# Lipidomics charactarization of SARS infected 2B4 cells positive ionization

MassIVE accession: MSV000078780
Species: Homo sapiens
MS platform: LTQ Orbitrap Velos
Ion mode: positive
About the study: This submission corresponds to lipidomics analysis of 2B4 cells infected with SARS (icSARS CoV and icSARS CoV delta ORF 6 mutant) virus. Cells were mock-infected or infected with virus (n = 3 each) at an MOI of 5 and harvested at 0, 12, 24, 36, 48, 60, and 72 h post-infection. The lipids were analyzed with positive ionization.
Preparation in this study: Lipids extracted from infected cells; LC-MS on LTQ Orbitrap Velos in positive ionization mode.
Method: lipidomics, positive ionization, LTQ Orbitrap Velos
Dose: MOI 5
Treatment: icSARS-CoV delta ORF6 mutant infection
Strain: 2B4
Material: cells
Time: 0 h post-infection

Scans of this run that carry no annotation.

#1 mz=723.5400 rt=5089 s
mz <- c(249.2818, 270.7275, 299.2549, 325.4023, 358.2381, 360.3233, 364.3027, 365.3053, 377.2619, 388.2944, 479.4622, 516.3748, 575.5846, 577.5232, 594.7368, 595.4889, 596.3943, 597.4448, 599.5410, 607.4897, 608.4746, 625.7122, 634.9761, 636.5535, 649.2632, 663.5656, 664.4885, 665.7069, 681.6426, 688.7284, 693.5562, 705.7846, 706.6416, 714.6010)
intensity <- c(4, 4, 9, 2, 2, 9, 5, 16, 4, 2, 2, 4, 4, 8, 4, 2, 6, 13, 100, 5, 12, 15, 3, 3, 4, 7, 28, 2, 5, 3, 3, 20, 30, 9)

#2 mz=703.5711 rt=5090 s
mz <- c(184.0206, 339.3748, 340.3429, 364.2328, 365.3212, 605.5179, 685.6608, 686.6589)
intensity <- c(100, 2, 2, 11, 8, 3, 12, 3)

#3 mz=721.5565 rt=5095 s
mz <- c(156.1721, 183.9753, 185.0434, 309.2067, 323.3389, 341.3112, 347.4249, 469.1594, 470.0841, 478.2630, 479.2955, 493.6725, 503.3130, 521.5900, 567.4444, 575.4958, 576.4508, 578.4295, 580.6968, 592.2114, 595.4201, 596.5089, 597.6271, 598.6705, 604.9217, 606.4585, 620.5342, 623.5393, 643.3788, 648.4496, 661.5145, 662.5135, 691.5018, 703.6258, 704.6616)
intensity <- c(2, 70, 6, 3, 2, 3, 2, 17, 4, 5, 4, 4, 2, 3, 4, 5, 4, 6, 9, 4, 100, 10, 33, 2, 3, 47, 4, 8, 2, 4, 56, 2, 3, 19, 33)

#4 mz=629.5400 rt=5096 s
mz <- c(145.1099, 177.1451, 187.1732, 205.1887, 215.0618, 267.2482, 270.2334, 271.2463, 289.1874, 327.3148, 341.3014, 342.3019, 343.3927, 345.3015, 346.2372, 537.6177, 555.6154, 574.5239)
intensity <- c(2, 2, 3, 2, 3, 4, 2, 8, 7, 3, 100, 36, 20, 17, 3, 3, 4, 3)

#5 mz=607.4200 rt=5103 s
mz <- c(265.1882, 267.2889, 268.2699, 269.1807, 295.3300, 321.2064, 322.3240, 324.2570, 343.2870, 349.3934, 495.3350, 532.5979, 533.6174, 551.3295, 552.3307, 590.6186, 598.7105)
intensity <- c(17, 14, 8, 2, 4, 3, 3, 2, 2, 2, 10, 4, 2, 100, 8, 4, 11)

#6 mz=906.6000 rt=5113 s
mz <- c(282.9686, 287.0220, 353.3265, 398.0080, 429.0529, 502.4168, 521.4581, 549.5273, 551.4152, 577.7100, 579.7402, 604.5554, 605.5424, 606.4933, 607.6760, 609.6959, 619.6931, 622.8258, 623.6318, 625.6927, 633.7013, 635.7645, 642.7667, 646.5259, 648.7526, 649.7918, 747.6368, 761.7814, 765.8816, 770.9017, 821.5924, 846.9236, 847.7879, 848.6147, 888.8841, 889.7739)
intensity <- c(3, 6, 3, 5, 2, 5, 5, 5, 5, 11, 21, 13, 100, 28, 95, 3, 3, 5, 8, 3, 24, 4, 5, 15, 4, 2, 7, 4, 3, 9, 43, 11, 9, 4, 3, 33)

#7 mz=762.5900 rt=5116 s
mz <- c(184.0395, 185.1085, 186.1153, 378.3359, 385.4112, 577.6175, 621.5710, 719.5070, 727.6506, 744.5543, 745.5846)
intensity <- c(100, 19, 9, 4, 2, 22, 8, 4, 3, 4, 3)

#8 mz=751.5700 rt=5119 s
mz <- c(266.2134, 277.2538, 291.2352, 356.7291, 359.4258, 361.4029, 362.3156, 364.1897, 365.3131, 387.2458, 388.3540, 390.4197, 391.3372, 392.3619, 393.3715, 438.4469, 472.3315, 479.5009, 493.5000, 508.6813, 541.4359, 583.3328, 604.2407, 610.5977, 619.8801, 627.6730, 628.5911, 653.7571, 663.6025, 664.4240, 693.5004, 708.6518, 723.2704, 732.5928, 733.6652, 735.1379)
intensity <- c(5, 7, 6, 4, 8, 20, 6, 100, 50, 16, 43, 52, 51, 9, 20, 5, 6, 4, 6, 5, 4, 5, 7, 21, 6, 26, 8, 8, 7, 7, 4, 8, 4, 4, 22, 5)

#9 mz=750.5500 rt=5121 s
mz <- c(184.0901, 266.1513, 356.2653, 359.3326, 361.3077, 364.2723, 365.2789, 386.2849, 387.2607, 390.3683, 391.3837, 392.3472, 412.2689, 507.6513, 565.7569, 583.4994, 609.5439, 626.7877, 644.7751, 652.6589, 663.5790, 707.1044, 707.7187, 732.5327, 733.5372)
intensity <- c(3, 3, 2, 9, 13, 100, 9, 3, 49, 73, 3, 16, 2, 3, 3, 2, 13, 8, 4, 3, 4, 4, 4, 39, 4)

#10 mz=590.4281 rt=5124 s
mz <- c(135.0631, 163.1267, 175.1013, 265.2940, 266.1709, 290.0352, 291.2255, 307.3839, 334.2653, 339.0584, 442.4251, 448.4903, 456.3822, 459.1846, 513.6089, 526.5281, 530.2870, 555.5283, 572.5955, 573.4368, 574.3314)
intensity <- c(2, 2, 2, 5, 2, 3, 2, 3, 3, 3, 2, 3, 2, 2, 2, 3, 2, 4, 15, 100, 2)

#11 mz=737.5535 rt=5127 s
mz <- c(155.0724, 184.0147, 185.0986, 263.2756, 265.2704, 303.2687, 319.2625, 379.3310, 439.4140, 452.2396, 456.2956, 466.4576, 475.4030, 494.5319, 519.3488, 525.7032, 550.2324, 558.4529, 560.4875, 565.5390, 591.8510, 592.8282, 602.5950, 611.5469, 613.6409, 622.4062, 625.8227, 636.7147, 639.5002, 663.5977, 693.4400, 701.5302, 708.3461, 716.0768, 719.6447, 720.6942)
intensity <- c(12, 7, 7, 100, 10, 5, 6, 6, 8, 5, 5, 5, 22, 6, 11, 6, 5, 5, 6, 6, 5, 6, 6, 16, 6, 6, 5, 5, 6, 21, 8, 4, 5, 7, 16, 19)

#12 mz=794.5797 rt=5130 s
mz <- c(184.0090, 184.9658, 198.9430, 236.1239, 437.3613, 439.2808, 457.2538, 459.4248, 463.1526, 495.5155, 496.5965, 507.8854, 509.5141, 521.5518, 522.4675, 523.5145, 535.5783, 537.5026, 538.3167, 549.5620, 551.6264, 563.6503, 577.5688, 605.4978, 611.5064, 614.7869, 622.5251, 633.1859, 635.0248, 651.7026, 652.5640, 653.5793, 735.5594, 736.5615, 751.6858, 777.4956)
intensity <- c(72, 8, 6, 4, 5, 3, 13, 18, 5, 23, 3, 3, 3, 53, 4, 76, 16, 12, 4, 39, 28, 9, 16, 3, 3, 5, 3, 3, 4, 3, 3, 100, 47, 5, 7, 35)
